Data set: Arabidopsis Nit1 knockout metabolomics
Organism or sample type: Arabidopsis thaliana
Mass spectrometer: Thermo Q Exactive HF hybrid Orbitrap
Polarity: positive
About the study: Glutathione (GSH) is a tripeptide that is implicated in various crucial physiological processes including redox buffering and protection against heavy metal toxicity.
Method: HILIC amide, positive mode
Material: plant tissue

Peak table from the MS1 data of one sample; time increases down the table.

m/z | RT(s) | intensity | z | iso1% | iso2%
131.069 | 360 | 5.8e6 | - | - | -
448.202 | 360 | 2.6e6 | 1 | 26 | -
528.180 | 360 | 1.5e6 | 1 | 22 | -
313.112 | 360 | 1.3e6 | - | - | -
117.057 | 360 | 1.3e6 | - | - | -
189.048 | 361 | 2.7e6 | - | - | -
418.192 | 361 | 2.7e6 | 1 | 29 | -
174.037 | 361 | 1.9e6 | - | - | -
92.276 | 361 | 1.2e6 | - | - | -
162.037 | 361 | 1.2e6 | - | - | -
190.056 | 361 | 1.2e6 | - | - | -
173.030 | 361 | 1.1e6 | - | - | -
208.057 | 361 | 1.1e6 | - | - | -
485.166 | 361 | 7.7e6 | 1 | 19 | 5
483.122 | 361 | 4.5e6 | 1 | 19 | -
449.069 | 361 | 4.4e6 | 1 | 18 | 11
355.187 | 361 | 3.7e6 | 1 | 18 | -
351.102 | 361 | 3.1e6 | 1 | 17 | -
470.145 | 361 | 3.1e6 | 1 | 21 | -
377.146 | 361 | 3.0e6 | 1 | 21 | -
498.170 | 361 | 2.9e6 | 1 | 23 | -
350.094 | 361 | 1.9e6 | - | - | -
388.181 | 361 | 1.6e6 | - | - | -
321.145 | 361 | 1.5e6 | - | - | -
304.042 | 361 | 1.1e6 | - | - | -
498.093 | 361 | 8.0e6 | 1 | 20 | -
418.136 | 361 | 2.9e6 | 1 | 18 | -
292.130 | 361 | 1.2e6 | - | - | -
222.080 | 361 | 1.1e6 | - | - | -
328.089 | 362 | 3.2e6 | 1 | 15 | 9
130.050 | 362 | 4.7e6 | - | - | -
388.124 | 362 | 2.4e6 | 1 | 22 | -
280.138 | 362 | 1.5e6 | - | - | -
90.091 | 362 | 1.5e6 | - | - | -
635.272 | 362 | 1.2e6 | 1 | 40 | -
166.036 | 362 | 1.0e6 | - | - | -
234.099 | 363 | 2.4e6 | 1 | 10 | -
387.140 | 363 | 2.6e6 | 1 | 19 | -
141.087 | 363 | 1.9e6 | - | - | -
502.192 | 364 | 6.9e6 | 1 | 23 | 5
367.169 | 364 | 3.6e6 | 1 | 22 | -
530.225 | 364 | 1.6e6 | 1 | 32 | -
523.122 | 364 | 4.0e6 | 1 | 25 | 9
507.148 | 364 | 3.8e6 | 1 | 25 | 4
140.096 | 364 | 1.8e6 | - | - | -
219.116 | 364 | 1.7e6 | 1 | 11 | -
140.095 | 364 | 1.4e6 | - | - | -
529.203 | 364 | 1.0e6 | - | - | -
190.050 | 364 | 8.8e6 | 1 | 11 | -
148.061 | 364 | 1.0e6 | - | - | -
325.103 | 365 | 3.7e6 | 1 | 14 | -
379.043 | 365 | 3.2e6 | 1 | 16 | 8
160.133 | 365 | 2.3e6 | 1 | 9 | -
363.069 | 365 | 1.0e6 | 1 | 17 | -
516.180 | 365 | 2.3e6 | 1 | 26 | -
360.166 | 365 | 1.8e6 | 1 | 20 | -
132.102 | 365 | 1.1e6 | - | - | -
158.081 | 366 | 6.6e6 | - | - | -
418.136 | 366 | 5.6e6 | 1 | 19 | -
355.187 | 366 | 2.0e6 | 1 | 19 | -
348.275 | 366 | 1.2e6 | 1 | 19 | -
568.261 | 366 | 1.2e6 | 1 | 27 | -
158.027 | 366 | 5.4e6 | - | - | -
262.119 | 367 | 2.8e6 | 1 | 18 | -
170.093 | 367 | 2.3e6 | 1 | 7 | -
118.098 | 367 | 1.9e6 | - | - | -
140.034 | 367 | 1.6e6 | - | - | -
563.170 | 367 | 1.4e6 | 1 | 35 | -
581.181 | 367 | 1.4e6 | 1 | 29 | -
174.137 | 367 | 1.4e6 | - | - | -
356.134 | 367 | 1.3e6 | 1 | 13 | -
340.143 | 367 | 1.2e6 | 1 | 11 | -
472.161 | 368 | 3.5e6 | 1 | 28 | -
333.156 | 368 | 2.7e6 | 1 | 15 | -
501.187 | 368 | 1.6e6 | - | - | -
487.193 | 368 | 1.5e6 | 1 | 27 | -
540.127 | 368 | 1.2e6 | 1 | 26 | -
118.065 | 368 | 2.0e6 | 1 | 10 | -
88.076 | 369 | 8.0e6 | - | - | -
76.076 | 369 | 5.4e6 | - | - | -
561.220 | 369 | 2.7e6 | 1 | 27 | 6
566.245 | 369 | 1.5e6 | 1 | 28 | -
153.041 | 369 | 1.3e6 | - | - | -
502.172 | 370 | 3.2e6 | 1 | 30 | 7
471.144 | 370 | 2.3e6 | - | - | -
309.091 | 370 | 1.1e6 | 1 | 15 | -
368.174 | 370 | 1.1e6 | - | - | -
497.090 | 370 | 1.9e6 | 1 | 22 | -
417.133 | 370 | 1.9e6 | - | - | -
120.102 | 370 | 2.0e6 | - | - | -
270.155 | 371 | 1.8e6 | - | - | -
118.086 | 371 | 1.6e6 | 1 | 7 | -
92.037 | 371 | 1.0e6 | - | - | -
429.076 | 371 | 4.3e6 | - | - | -
413.103 | 371 | 2.9e6 | - | - | -
608.159 | 371 | 2.2e6 | - | - | -
378.140 | 371 | 1.9e6 | 1 | 18 | -
218.046 | 371 | 1.4e6 | - | - | -
241.122 | 372 | 7.7e6 | 1 | 9 | -
245.132 | 372 | 1.5e6 | - | - | -
422.163 | 372 | 2.2e6 | - | - | -
159.124 | 372 | 1.9e6 | - | - | -
239.113 | 373 | 1.5e6 | - | - | -
86.060 | 373 | 1.3e6 | - | - | -
195.311 | 373 | 4.8e6 | - | - | -
196.820 | 373 | 4.8e6 | - | - | -
200.063 | 373 | 1.1e6 | - | - | -
192.754 | 374 | 4.1e6 | - | - | -
87.068 | 374 | 4.0e6 | - | - | -
199.459 | 374 | 3.9e6 | - | - | -
65.129 | 374 | 2.5e6 | - | - | -
381.844 | 374 | 2.4e6 | - | - | -
400.739 | 374 | 2.3e6 | - | - | -
395.112 | 374 | 4.1e6 | - | - | -
98.031 | 374 | 2.7e6 | - | - | -
98.029 | 374 | 2.7e6 | - | - | -
98.279 | 374 | 2.0e6 | - | - | -
152.038 | 375 | 4.4e6 | - | - | -
178.126 | 375 | 3.9e6 | - | - | -
215.087 | 375 | 2.8e6 | - | - | -
67.205 | 375 | 2.4e6 | - | - | -
642.404 | 375 | 1.9e6 | - | - | -
65.130 | 375 | 1.1e6 | - | - | -
389.007 | 375 | 2.4e6 | - | - | -
393.252 | 375 | 2.3e6 | - | - | -
373.182 | 375 | 1.8e6 | - | - | -
98.277 | 375 | 1.8e6 | - | - | -
195.312 | 376 | 3.8e6 | - | - | -
198.391 | 376 | 1.0e6 | - | - | -
192.751 | 376 | 4.5e6 | - | - | -
589.177 | 376 | 3.0e6 | - | - | -
400.748 | 376 | 2.2e6 | - | - | -
196.016 | 376 | 6.1e6 | - | - | -
199.462 | 376 | 4.5e6 | - | - | -
114.091 | 376 | 4.5e6 | - | - | -
381.836 | 376 | 2.7e6 | - | - | -
199.072 | 376 | 1.9e6 | - | - | -
283.132 | 377 | 1.6e6 | - | - | -
310.165 | 377 | 3.8e6 | 2 | 22 | -
364.124 | 377 | 1.6e6 | - | - | -
86.060 | 377 | 1.1e6 | - | - | -
196.047 | 378 | 4.3e6 | - | - | -
384.187 | 378 | 1.4e6 | - | - | -
196.823 | 378 | 2.9e6 | - | - | -
388.997 | 378 | 1.5e6 | - | - | -
195.309 | 378 | 3.3e6 | - | - | -
199.459 | 379 | 1.9e6 | - | - | -
192.755 | 379 | 1.8e6 | - | - | -
239.113 | 380 | 8.0e6 | 1 | 11 | -
216.086 | 380 | 4.7e6 | - | - | -
313.132 | 380 | 4.0e6 | - | - | -
326.127 | 380 | 1.2e6 | - | - | -
97.028 | 380 | 1.1e6 | - | - | -
487.192 | 381 | 7.5e6 | 1 | 24 | -
150.055 | 381 | 5.0e6 | - | - | -
151.079 | 381 | 4.6e6 | - | - | -
215.150 | 381 | 4.2e6 | - | - | -
168.066 | 381 | 2.5e6 | - | - | -
507.164 | 381 | 1.9e6 | - | - | -
145.050 | 381 | 1.8e6 | - | - | -
85.028 | 381 | 1.7e6 | - | - | -
508.189 | 381 | 1.4e6 | 1 | 42 | -
400.157 | 381 | 5.2e6 | 1 | 15 | -
199.189 | 381 | 1.2e6 | - | - | -
100.076 | 381 | 8.7e6 | - | - | -
408.115 | 381 | 6.9e6 | 1 | 18 | -
194.154 | 381 | 1.4e6 | - | - | -
207.138 | 382 | 2.7e6 | - | - | -
473.202 | 382 | 2.0e6 | 1 | 24 | -
180.102 | 382 | 1.3e6 | - | - | -
231.134 | 382 | 1.1e6 | - | - | -
347.114 | 382 | 8.1e6 | 1 | 14 | -
152.057 | 382 | 7.9e6 | - | - | -
619.277 | 382 | 7.4e6 | 1 | 35 | 8
429.076 | 382 | 6.9e6 | 1 | 14 | 14
413.103 | 382 | 5.5e6 | - | - | -
814.333 | 382 | 4.1e6 | 1 | 48 | 16
608.159 | 382 | 3.4e6 | 1 | 27 | 19
118.065 | 382 | 2.0e6 | - | - | -
483.165 | 383 | 6.2e6 | 1 | 18 | -
406.136 | 383 | 1.4e6 | - | - | -
483.074 | 383 | 1.1e6 | - | - | -
492.244 | 383 | 1.1e6 | - | - | -
403.117 | 384 | 1.9e6 | 1 | 26 | -
210.088 | 384 | 1.8e6 | 1 | 15 | -
358.150 | 384 | 5.0e6 | 1 | 20 | -
309.157 | 384 | 1.4e6 | 2 | 42 | -
352.161 | 384 | 8.7e6 | 1 | 14 | 3
374.202 | 384 | 5.1e6 | 1 | 18 | -
76.076 | 384 | 2.5e6 | - | - | -
150.113 | 384 | 2.3e6 | 1 | 4 | -
118.086 | 384 | 2.1e6 | - | - | -
185.140 | 384 | 1.1e6 | - | - | -
207.069 | 385 | 1.6e6 | - | - | -
385.107 | 385 | 1.6e6 | 1 | 16 | -
611.161 | 385 | 7.2e6 | 1 | 32 | 8
502.171 | 385 | 2.3e6 | 1 | 27 | -
350.087 | 385 | 2.1e6 | 1 | 19 | -
290.154 | 385 | 1.3e6 | - | - | -
141.000 | 386 | 2.0e6 | - | - | -
232.120 | 386 | 1.3e6 | - | - | -
492.208 | 386 | 1.0e6 | 1 | 25 | -
340.161 | 386 | 3.8e6 | - | - | -
130.050 | 387 | 4.3e6 | - | - | -
482.224 | 387 | 4.2e6 | 1 | 22 | 5
255.112 | 387 | 3.0e6 | - | - | -
326.145 | 387 | 1.8e6 | 1 | 14 | -
231.171 | 387 | 1.7e6 | 1 | 15 | -
84.044 | 387 | 1.4e6 | - | - | -
408.115 | 387 | 1.4e6 | - | - | -
236.018 | 387 | 1.2e6 | - | - | -
76.076 | 387 | 5.1e6 | 1 | 4 | -
218.046 | 387 | 3.1e6 | - | - | -
116.071 | 387 | 1.6e6 | - | - | -
341.174 | 387 | 1.1e6 | - | - | -
638.216 | 387 | 1.0e6 | 1 | 18 | -
158.027 | 388 | 5.2e6 | 1 | 8 | 5
443.160 | 388 | 3.1e6 | 1 | 21 | -
100.076 | 388 | 8.5e6 | - | - | -
333.156 | 388 | 2.2e6 | 1 | 18 | -
163.133 | 388 | 2.2e6 | - | - | -
158.081 | 388 | 1.4e6 | 1 | 10 | -
465.097 | 389 | 8.6e6 | 1 | 20 | -
660.153 | 389 | 2.0e6 | 1 | 28 | -
230.187 | 389 | 1.4e6 | - | - | -
102.128 | 389 | 1.4e6 | - | - | -
146.118 | 389 | 1.1e6 | - | - | -
359.218 | 389 | 1.2e6 | 1 | 15 | -
63.539 | 389 | 1.0e6 | - | - | -
480.169 | 390 | 2.1e6 | 1 | 27 | -
255.158 | 390 | 1.2e6 | - | - | -
177.106 | 390 | 4.2e6 | 1 | 9 | 5
197.173 | 390 | 2.0e6 | - | - | -
88.076 | 391 | 9.0e6 | - | - | -
146.064 | 391 | 6.4e6 | 1 | 7 | -
160.133 | 391 | 5.5e6 | 1 | 9 | -
174.113 | 391 | 1.6e6 | - | - | -
490.229 | 391 | 1.6e6 | 1 | 26 | -
212.103 | 391 | 1.1e6 | - | - | -
518.260 | 391 | 1.1e6 | 1 | 17 | -
483.165 | 391 | 2.9e6 | 1 | 23 | -
146.165 | 391 | 2.8e6 | 1 | 6 | -
190.108 | 391 | 1.1e6 | - | - | -
358.207 | 392 | 2.4e6 | - | - | -
203.223 | 392 | 2.1e6 | - | - | -
74.097 | 392 | 2.7e6 | - | - | -
245.059 | 392 | 1.2e6 | - | - | -
397.172 | 392 | 1.1e6 | - | - | -
151.097 | 393 | 5.0e6 | 1 | 6 | -
213.091 | 393 | 4.4e6 | - | - | -
313.150 | 393 | 2.8e6 | 1 | 19 | -
249.087 | 393 | 2.2e6 | - | - | -
196.053 | 393 | 2.1e6 | - | - | -
464.168 | 393 | 2.0e6 | 1 | 19 | -
198.068 | 393 | 2.0e6 | 1 | 4 | -
285.148 | 393 | 1.9e6 | - | - | -
181.053 | 393 | 1.9e6 | - | - | -
196.056 | 393 | 1.6e6 | - | - | -
129.066 | 393 | 1.3e6 | - | - | -
438.197 | 393 | 1.2e6 | - | - | -
240.072 | 393 | 1.1e6 | - | - | -
100.076 | 393 | 7.0e6 | - | - | -
441.179 | 393 | 2.4e6 | 1 | 21 | -
196.072 | 393 | 1.4e6 | - | - | -
193.126 | 393 | 1.2e6 | - | - | -
155.034 | 393 | 1.2e6 | - | - | -
700.282 | 393 | 2.5e6 | 1 | 35 | -
73.065 | 393 | 1.1e6 | - | - | -
356.145 | 394 | 1.3e6 | - | - | -
539.177 | 394 | 1.2e6 | 1 | 26 | -
262.119 | 394 | 1.1e6 | - | - | -
494.119 | 394 | 8.0e6 | 1 | 16 | 12
96.081 | 394 | 5.6e6 | 1 | 7 | -
381.140 | 394 | 5.1e6 | 1 | 16 | 8
184.116 | 394 | 5.1e6 | 1 | 9 | 6
234.098 | 394 | 3.8e6 | 1 | 11 | 11
138.128 | 394 | 3.5e6 | 1 | 10 | -
185.123 | 394 | 3.4e6 | - | - | -
136.112 | 394 | 2.3e6 | 1 | 12 | -
180.069 | 394 | 2.0e6 | - | - | -
103.538 | 394 | 1.8e6 | - | - | -
103.540 | 394 | 1.2e6 | - | - | -
63.026 | 394 | 1.1e6 | - | - | -
170.100 | 394 | 1.1e6 | - | - | -
202.126 | 395 | 6.9e6 | 1 | 12 | -
382.172 | 395 | 1.1e6 | - | - | -
358.150 | 396 | 4.9e6 | 1 | 19 | 2
179.107 | 396 | 2.9e6 | 1 | 11 | -
74.097 | 396 | 2.4e6 | - | - | -
163.112 | 396 | 1.4e6 | - | - | -
443.298 | 397 | 5.5e6 | 1 | 24 | 2
402.140 | 397 | 2.0e6 | 1 | 18 | -
339.119 | 397 | 8.3e6 | 1 | 18 | 12
164.111 | 397 | 7.1e6 | 1 | 7 | 4
524.177 | 397 | 5.5e6 | 1 | 25 | 4
355.118 | 397 | 3.1e6 | 1 | 23 | -
325.107 | 397 | 1.6e6 | - | - | -
222.043 | 397 | 1.5e6 | - | - | -
490.192 | 397 | 1.4e6 | 1 | 24 | -
193.050 | 397 | 1.4e6 | - | - | -
458.130 | 397 | 1.4e6 | 1 | 23 | -
369.108 | 397 | 1.3e6 | 1 | 20 | -
355.187 | 397 | 1.0e6 | 1 | 20 | -
486.161 | 398 | 2.0e6 | 1 | 27 | -
480.169 | 398 | 1.6e6 | 1 | 32 | -
235.111 | 399 | 7.8e6 | 1 | 10 | 4
256.139 | 399 | 3.1e6 | - | - | -
251.106 | 399 | 2.9e6 | - | - | -
240.101 | 399 | 2.4e6 | - | - | -
198.087 | 399 | 2.1e6 | - | - | -
611.161 | 399 | 1.8e6 | - | - | -
239.113 | 399 | 1.6e6 | - | - | -
84.044 | 399 | 1.5e6 | - | - | -
84.911 | 399 | 1.3e6 | - | - | -
231.134 | 399 | 1.2e6 | - | - | -
176.074 | 399 | 7.5e6 | 1 | 8 | 5
145.109 | 399 | 6.6e6 | 1 | 6 | -
352.161 | 399 | 6.0e6 | 1 | 12 | -
146.060 | 399 | 5.6e6 | 1 | 11 | 10
241.082 | 399 | 4.9e6 | 1 | 13 | -
305.087 | 399 | 4.9e6 | 1 | 12 | -
303.145 | 399 | 4.5e6 | 1 | 13 | -
161.063 | 399 | 3.6e6 | - | - | -
118.086 | 399 | 3.4e6 | - | - | -
265.112 | 399 | 2.7e6 | 1 | 15 | -
395.192 | 399 | 2.6e6 | 1 | 18 | -
199.063 | 399 | 2.3e6 | - | - | -
148.079 | 399 | 2.3e6 | - | - | -
174.022 | 399 | 1.8e6 | - | - | -
362.109 | 399 | 1.6e6 | - | - | -
130.086 | 399 | 1.6e6 | - | - | -
160.061 | 399 | 1.5e6 | - | - | -
84.081 | 399 | 1.5e6 | - | - | -
111.092 | 399 | 1.5e6 | - | - | -
170.118 | 399 | 1.5e6 | - | - | -
225.076 | 399 | 1.5e6 | - | - | -
210.061 | 399 | 1.4e6 | - | - | -
386.145 | 399 | 1.3e6 | 1 | 25 | -
128.071 | 399 | 1.2e6 | - | - | -
358.114 | 399 | 1.2e6 | 1 | 16 | -
132.084 | 399 | 1.2e6 | - | - | -
144.066 | 399 | 1.2e6 | - | - | -
373.146 | 399 | 1.1e6 | - | - | -
240.072 | 399 | 6.8e6 | 1 | 8 | -
185.045 | 399 | 2.3e6 | - | - | -
329.087 | 399 | 1.2e6 | - | - | -
380.192 | 399 | 1.1e6 | - | - | -
431.002 | 400 | 4.9e6 | 1 | 17 | 42
91.029 | 400 | 3.0e6 | - | - | -
81.034 | 400 | 1.9e6 | - | - | -
91.031 | 400 | 1.8e6 | - | - | -
471.177 | 400 | 1.4e6 | 1 | 31 | -
378.140 | 400 | 1.4e6 | - | - | -
391.135 | 400 | 1.1e6 | - | - | -
369.079 | 400 | 8.2e6 | 1 | 15 | -
332.134 | 400 | 4.1e6 | 1 | 18 | -
588.266 | 400 | 1.1e6 | - | - | -
232.064 | 400 | 1.1e6 | - | - | -
130.050 | 401 | 6.7e6 | 1 | 7 | -
230.152 | 401 | 2.7e6 | - | - | -
212.128 | 401 | 8.0e6 | - | - | -
146.064 | 401 | 6.7e6 | - | - | -
424.212 | 401 | 6.4e6 | - | - | -
125.071 | 401 | 3.1e6 | - | - | -
260.191 | 401 | 2.8e6 | 1 | 9 | -
412.218 | 401 | 2.2e6 | - | - | -
183.149 | 401 | 2.2e6 | - | - | -
100.112 | 401 | 2.0e6 | - | - | -
191.143 | 401 | 1.6e6 | 1 | 12 | -
209.085 | 401 | 1.5e6 | - | - | -
440.249 | 401 | 1.2e6 | 1 | 17 | -
328.197 | 401 | 1.1e6 | - | - | -
162.076 | 401 | 1.1e6 | - | - | -
335.061 | 401 | 1.0e6 | - | - | -
339.119 | 401 | 4.1e6 | 1 | 18 | -
234.020 | 401 | 3.0e6 | - | - | -
384.177 | 401 | 2.9e6 | - | - | -
95.060 | 401 | 2.8e6 | 1 | 9 | -
433.147 | 401 | 1.5e6 | 1 | 21 | -
355.187 | 401 | 1.4e6 | - | - | -
100.076 | 402 | 7.0e6 | - | - | -
74.097 | 402 | 4.0e6 | - | - | -
292.133 | 402 | 5.3e6 | 1 | 12 | -
130.050 | 402 | 4.7e6 | - | - | -
377.075 | 402 | 2.6e6 | - | - | -
112.896 | 402 | 2.0e6 | - | - | -
160.076 | 402 | 1.8e6 | 1 | 10 | -
267.111 | 402 | 1.7e6 | - | - | -
338.138 | 402 | 1.5e6 | - | - | -
321.095 | 402 | 1.4e6 | - | - | -
129.139 | 402 | 1.3e6 | - | - | -
720.335 | 402 | 1.1e6 | - | - | -
343.043 | 403 | 2.6e6 | 1 | 15 | -
386.181 | 403 | 2.1e6 | 1 | 21 | -
144.079 | 403 | 1.9e6 | 1 | 5 | -
74.097 | 403 | 3.9e6 | - | - | -
385.107 | 403 | 1.8e6 | 1 | 14 | -
132.121 | 403 | 1.5e6 | 1 | 8 | -
223.054 | 403 | 1.0e6 | - | - | -
181.038 | 404 | 7.0e6 | - | - | -
